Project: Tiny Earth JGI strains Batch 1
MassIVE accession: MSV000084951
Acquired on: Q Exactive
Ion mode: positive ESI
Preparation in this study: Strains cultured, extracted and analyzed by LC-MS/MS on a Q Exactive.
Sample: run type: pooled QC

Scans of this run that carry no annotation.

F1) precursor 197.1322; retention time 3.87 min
m/z: 197.1317, 182.1036, 181.1001, 169.1363, 155.0840, 144.0831, 141.1409, 137.0812, 136.0779, 136.0641, 132.9605, 130.0674, 129.1045, 125.0731, 124.1143, 120.0830, 116.9881, 116.0727, 107.0511, 104.0549, 98.9774, 98.0620, 86.0983, 84.0827, 84.0463, 72.0826, 71.0703, 70.0669
I(rel): 69, 10, 100, 14, 8, 6, 4, 4, 46, 15, 5, 4, 6, 5, 4, 14, 11, 17, 7, 4, 32, 7, 30, 4, 8, 25, 4, 90

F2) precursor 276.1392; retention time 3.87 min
m/z: 262.1308, 261.1272, 233.1320, 229.1581, 155.0840, 154.0761, 147.0463, 137.0812, 136.0778, 136.0642, 129.1044, 120.0829, 116.0727, 110.0733, 107.0512, 104.0548, 98.0620, 86.0983, 84.0827, 84.0463, 72.0825, 71.0702, 70.0669
I(rel): 6, 42, 4, 11, 11, 5, 4, 6, 68, 18, 9, 16, 13, 7, 20, 4, 12, 22, 9, 7, 10, 5, 100

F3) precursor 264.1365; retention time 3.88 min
m/z: 262.1307, 261.1271, 233.1320, 231.1164, 229.1581, 197.1315, 182.1035, 181.0999, 155.0839, 154.0761, 147.0463, 137.0811, 136.0778, 136.0642, 129.1044, 125.0731, 120.0829, 116.0727, 110.0733, 107.0511, 104.0548, 98.0620, 86.0983, 84.0826, 84.0462, 72.0825, 71.0702, 70.0669
I(rel): 8, 53, 5, 3, 13, 3, 3, 39, 12, 5, 4, 6, 73, 18, 10, 6, 20, 19, 7, 19, 4, 11, 31, 9, 10, 13, 4, 100

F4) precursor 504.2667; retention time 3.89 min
m/z: 476.2697, 314.1761, 245.1176, 244.1697, 244.1334, 230.1624, 229.1587, 217.1222, 211.1479, 203.1063, 185.0954, 183.1526, 147.0791, 136.0782, 129.1047, 120.0832, 116.0729, 112.0892, 110.0736, 104.0551, 101.0731, 86.0985, 84.0828, 84.0464, 72.0827, 71.0704, 70.0671, 56.0513
I(rel): 5, 5, 6, 4, 12, 5, 42, 8, 5, 5, 5, 9, 4, 10, 20, 6, 6, 4, 25, 9, 4, 18, 18, 7, 8, 5, 100, 4

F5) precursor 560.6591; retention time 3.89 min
m/z: 314.1764, 275.1551, 247.1152, 245.1176, 244.1697, 244.1335, 229.1587, 217.1376, 217.1222, 211.1479, 203.1064, 183.1526, 147.0791, 136.0782, 129.1048, 120.0832, 115.0890, 112.0892, 110.0736, 104.0551, 101.0732, 86.0985, 84.0829, 84.0465, 72.0827, 71.0704, 70.0671
I(rel): 6, 4, 3, 6, 4, 12, 28, 4, 10, 5, 4, 8, 3, 11, 16, 6, 3, 4, 24, 4, 4, 15, 15, 6, 8, 4, 100

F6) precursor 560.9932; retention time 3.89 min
m/z: 314.1764, 275.1551, 245.1174, 244.1698, 244.1335, 229.1587, 217.1375, 217.1222, 211.1478, 203.1063, 183.1526, 147.0791, 136.0782, 129.1047, 120.0832, 115.0889, 112.0892, 110.0736, 104.0551, 101.0732, 86.0985, 84.0828, 84.0464, 72.0827, 71.0704, 70.0671
I(rel): 6, 4, 6, 4, 12, 27, 4, 11, 4, 3, 8, 4, 10, 16, 6, 3, 4, 24, 3, 4, 17, 16, 6, 8, 4, 100

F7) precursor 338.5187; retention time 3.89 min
m/z: 317.0861, 263.1435, 261.1277, 244.1696, 244.1332, 235.1480, 229.1585, 217.1219, 215.1428, 213.1270, 183.1525, 136.0780, 136.0642, 129.1046, 120.0831, 116.0729, 110.0735, 104.0550, 102.0935, 101.0731, 98.9774, 86.0984, 84.0828, 84.0464, 73.0487, 72.0827, 70.0670, 56.0512
I(rel): 5, 4, 5, 5, 8, 5, 36, 5, 6, 4, 6, 30, 48, 28, 12, 21, 25, 9, 6, 5, 7, 40, 28, 12, 5, 18, 100, 6

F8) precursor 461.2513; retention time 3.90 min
m/z: 314.1761, 247.1150, 245.1173, 244.1334, 230.1625, 229.1586, 217.1220, 211.1478, 203.1062, 183.1525, 147.0790, 136.0782, 129.1047, 120.0831, 116.0729, 115.0889, 112.0892, 110.0735, 104.0550, 102.0571, 101.0731, 86.0985, 84.0828, 84.0464, 72.0827, 71.0704, 70.0670, 56.0513
I(rel): 3, 4, 5, 11, 3, 34, 6, 4, 4, 7, 4, 10, 22, 6, 6, 3, 4, 29, 8, 4, 5, 23, 24, 13, 10, 4, 100, 5

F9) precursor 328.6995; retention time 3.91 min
m/z: 317.0860, 261.1276, 244.1695, 244.1332, 235.1480, 229.1585, 217.1219, 215.1427, 183.1524, 149.0259, 136.0780, 136.0642, 130.0673, 129.1046, 120.0831, 116.0729, 110.0735, 104.0550, 101.0731, 98.9774, 86.0984, 84.0828, 84.0464, 74.0619, 72.0827, 71.0704, 70.0670, 56.0512
I(rel): 5, 6, 4, 8, 5, 34, 5, 6, 5, 5, 34, 40, 4, 30, 12, 22, 23, 9, 5, 8, 47, 29, 11, 4, 22, 4, 100, 6

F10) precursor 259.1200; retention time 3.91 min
m/z: 233.1320, 231.1164, 229.1582, 182.1035, 181.1000, 155.0840, 154.0761, 147.0464, 144.0831, 137.0812, 136.0779, 136.0642, 130.0673, 129.1044, 125.0731, 120.0829, 116.0727, 110.0733, 107.0512, 104.0549, 98.0620, 86.0983, 84.0827, 84.0463, 72.0826, 71.0703, 70.0669
I(rel): 5, 5, 12, 5, 48, 12, 4, 4, 3, 5, 74, 19, 3, 10, 6, 21, 14, 6, 17, 3, 11, 27, 9, 10, 12, 4, 100

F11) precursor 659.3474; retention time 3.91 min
m/z: 428.2215, 317.0866, 314.1767, 275.1552, 244.1698, 244.1337, 235.1233, 229.1590, 226.1227, 217.1377, 217.1224, 203.1065, 185.0957, 183.1527, 147.0791, 136.0783, 129.1048, 120.0833, 115.0890, 112.0893, 110.0737, 101.0732, 86.0986, 84.0829, 84.0465, 72.0828, 71.0705, 70.0671
I(rel): 4, 5, 11, 8, 5, 21, 6, 6, 6, 5, 11, 7, 4, 6, 6, 10, 20, 9, 5, 5, 27, 6, 16, 16, 6, 10, 5, 100

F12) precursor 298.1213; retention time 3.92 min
m/z: 262.1309, 261.1273, 229.1582, 155.0841, 154.0762, 147.0464, 137.0812, 136.0779, 136.0642, 129.1045, 120.0829, 116.0728, 113.0731, 110.0734, 107.0512, 98.0621, 86.0983, 84.0827, 84.0463, 72.0826, 71.0703, 70.0669
I(rel): 4, 23, 10, 10, 5, 3, 6, 63, 17, 10, 18, 13, 3, 7, 21, 12, 22, 10, 7, 12, 5, 100
